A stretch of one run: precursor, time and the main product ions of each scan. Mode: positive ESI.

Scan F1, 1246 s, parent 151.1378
tall (> 33 %): 88.1068, 134.1118. medium (8–33 %): 151.1384. short (≤ 8 %): 87.1005, 89.1101, 133.1278, 135.1153.

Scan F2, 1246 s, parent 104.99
tall (> 33 %): 87.1006, 88.0766, 88.1068, 89.0908. medium (8–33 %): 58.0662, 70.0663, 70.0741, 88.0848. short (≤ 8 %): 71.0806, 73.9070, 86.0947, 87.0954.

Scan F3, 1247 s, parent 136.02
tall (> 33 %): 136.0220. medium (8–33 %): 89.1100. short (≤ 8 %): 59.0501, 88.1067, 105.8791.

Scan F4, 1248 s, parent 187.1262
tall (> 33 %): 88.0224, 187.1270. medium (8–33 %): 83.0864, 104.9931, 163.0185, 181.0293. short (≤ 8 %): 55.0554, 89.0257, 105.0487, 117.0713, 130.9391, 142.0693, 167.1957, 182.0322.

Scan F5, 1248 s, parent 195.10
tall (> 33 %): 154.9778, 172.9884, 195.1024. medium (8–33 %): 89.0606, 131.9618, 149.9724. short (≤ 8 %): 110.9880, 113.9510, 130.9127, 133.0863, 140.1014, 151.0964, 163.0775, 167.9834.

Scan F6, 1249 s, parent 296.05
tall (> 33 %): 250.9883, 269.0354. medium (8–33 %): 184.0199, 240.0824, 241.9877. short (≤ 8 %): 74.9371, 88.0765, 98.9552, 110.0102, 157.9085, 217.8708, 223.9774.

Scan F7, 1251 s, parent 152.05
tall (> 33 %): 88.1067, 134.1118. medium (8–33 %): 89.1100, 135.1153. short (≤ 8 %): 59.0741, 87.1004, 133.1277, 152.0475.

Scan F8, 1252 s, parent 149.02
tall (> 33 %): 149.0237. medium (8–33 %): 84.0817, 85.0847, 86.0942, 87.1005, 121.0290, 131.0904, 132.0996, 133.1056. short (≤ 8 %): 65.0395, 105.0342, 111.0446, 130.0874, 132.0907.

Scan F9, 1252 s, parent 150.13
tall (> 33 %): 88.1067, 134.1117. short (≤ 8 %): 86.0941, 87.1005, 133.1057, 133.1277.

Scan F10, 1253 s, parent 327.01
tall (> 33 %): 98.9849, 174.9927. medium (8–33 %): 251.0008. short (≤ 8 %): 252.0046, 327.0074.

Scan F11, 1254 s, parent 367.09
tall (> 33 %): 59.0615. medium (8–33 %): 195.1023, 309.0416. short (≤ 8 %): 60.0566.

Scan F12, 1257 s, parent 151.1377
tall (> 33 %): 88.1067, 134.1118. medium (8–33 %): 151.1383. short (≤ 8 %): 86.0941, 87.1004, 89.1100, 133.1279, 135.1154.

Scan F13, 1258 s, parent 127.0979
tall (> 33 %): 85.0769, 110.0719, 127.0984. medium (8–33 %): 82.0660. short (≤ 8 %): 55.0554, 60.0566, 68.0505, 69.0538, 81.0709, 83.0865, 86.0803, 100.9722, 109.0764, 111.0754.

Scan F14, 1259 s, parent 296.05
tall (> 33 %): 184.0197, 250.9881, 269.0347. medium (8–33 %): 223.9774, 240.0817, 241.9875. short (≤ 8 %): 59.0502, 62.9422, 76.0526, 88.0766, 97.0591, 172.8422, 275.3256, 296.0470.

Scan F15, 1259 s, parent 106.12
tall (> 33 %): 89.0907, 106.1172. medium (8–33 %): 70.0740, 88.1068. short (≤ 8 %): 58.0662, 59.0471, 69.0677, 70.0661, 71.0803, 87.1005, 88.0764, 88.0844, 90.0942.

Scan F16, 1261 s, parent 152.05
tall (> 33 %): 88.1068, 134.1119. medium (8–33 %): 89.1101, 135.1154, 152.0479. short (≤ 8 %): 58.0663, 59.0740, 86.0943, 87.1006, 133.1277.

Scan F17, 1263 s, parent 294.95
tall (> 33 %): 250.9884, 269.0350, 294.9528. medium (8–33 %): 157.0502, 184.0196, 197.1019. short (≤ 8 %): 101.0609, 175.1195, 223.9784, 240.0815, 241.9880, 242.2776.

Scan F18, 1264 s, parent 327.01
tall (> 33 %): 98.9849, 174.9926. medium (8–33 %): 251.0009. short (≤ 8 %): 108.0580, 175.1192, 175.9960, 216.9033, 327.0094.

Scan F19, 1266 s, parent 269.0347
tall (> 33 %): 269.0359. medium (8–33 %): 104.9932, 241.9882, 250.9887. short (≤ 8 %): 72.0102, 215.1811, 223.9784, 229.0786.

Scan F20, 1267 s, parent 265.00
tall (> 33 %): 223.9776, 241.9882. medium (8–33 %): 256.0045. short (≤ 8 %): 83.9257, 128.0406, 202.8859, 219.1751.

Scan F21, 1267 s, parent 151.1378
tall (> 33 %): 88.1068, 134.1119. medium (8–33 %): 151.1384. short (≤ 8 %): 58.0663, 59.0740, 87.1005, 89.1101, 133.1277, 135.1154.

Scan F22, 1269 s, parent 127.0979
tall (> 33 %): 85.0770, 110.0720, 127.0984. medium (8–33 %): 68.0506. short (≤ 8 %): 60.0568, 82.0662, 83.0861, 86.0610, 86.0804, 111.0754.

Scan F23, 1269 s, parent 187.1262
tall (> 33 %): 88.0225, 187.1270. medium (8–33 %): 83.0865, 104.9930, 163.0187, 181.0294. short (≤ 8 %): 89.0261, 105.0489, 142.0686, 164.0216, 170.1170, 182.0331.

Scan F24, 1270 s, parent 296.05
tall (> 33 %): 250.9888, 269.0358. medium (8–33 %): 184.0199, 223.9778, 240.0826. short (≤ 8 %): 76.9842, 88.0763, 105.1054, 140.9138, 241.9884, 296.0461.

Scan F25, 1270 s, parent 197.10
tall (> 33 %): 138.0531, 149.9727, 154.9780, 172.9884, 179.0910. medium (8–33 %): 131.9620, 137.0691, 154.1348, 155.9814, 173.9921, 180.0754, 197.1018. short (≤ 8 %): 95.0613, 102.0077.

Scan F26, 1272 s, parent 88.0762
tall (> 33 %): 88.0766. medium (8–33 %): 70.0662, 72.0818. short (≤ 8 %): 56.0505, 72.0454.

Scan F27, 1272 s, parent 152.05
tall (> 33 %): 88.1068, 134.1119, 152.0478. medium (8–33 %): 59.0741, 89.1100, 135.1155. short (≤ 8 %): 58.0663, 87.1006, 89.0605, 133.1281.

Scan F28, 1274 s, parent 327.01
tall (> 33 %): 98.9850, 174.9928. medium (8–33 %): 251.0010. short (≤ 8 %): 116.9956, 175.1197, 302.7936, 327.0081.

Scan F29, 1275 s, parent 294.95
tall (> 33 %): 250.9885, 269.0351, 294.9526. medium (8–33 %): 184.0197, 197.1024. short (≤ 8 %): 91.0581, 157.0505, 174.8506, 175.1189, 203.0919, 240.0831, 241.9871, 242.0598, 262.3100.

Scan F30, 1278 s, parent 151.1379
tall (> 33 %): 88.1068, 134.1119. medium (8–33 %): 59.0740, 151.1384. short (≤ 8 %): 58.0663, 87.1005, 89.0606, 89.1101, 133.1278, 135.1154.

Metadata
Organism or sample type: Avena barbata
Mass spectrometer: Q Exactive
Preparation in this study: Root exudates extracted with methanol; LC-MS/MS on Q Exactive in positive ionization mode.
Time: 3 weeks
Material: root exudate
Extract: methanol
Setting: hydroponic culture
Method: positive mode, MS/MS, Q Exactive
Data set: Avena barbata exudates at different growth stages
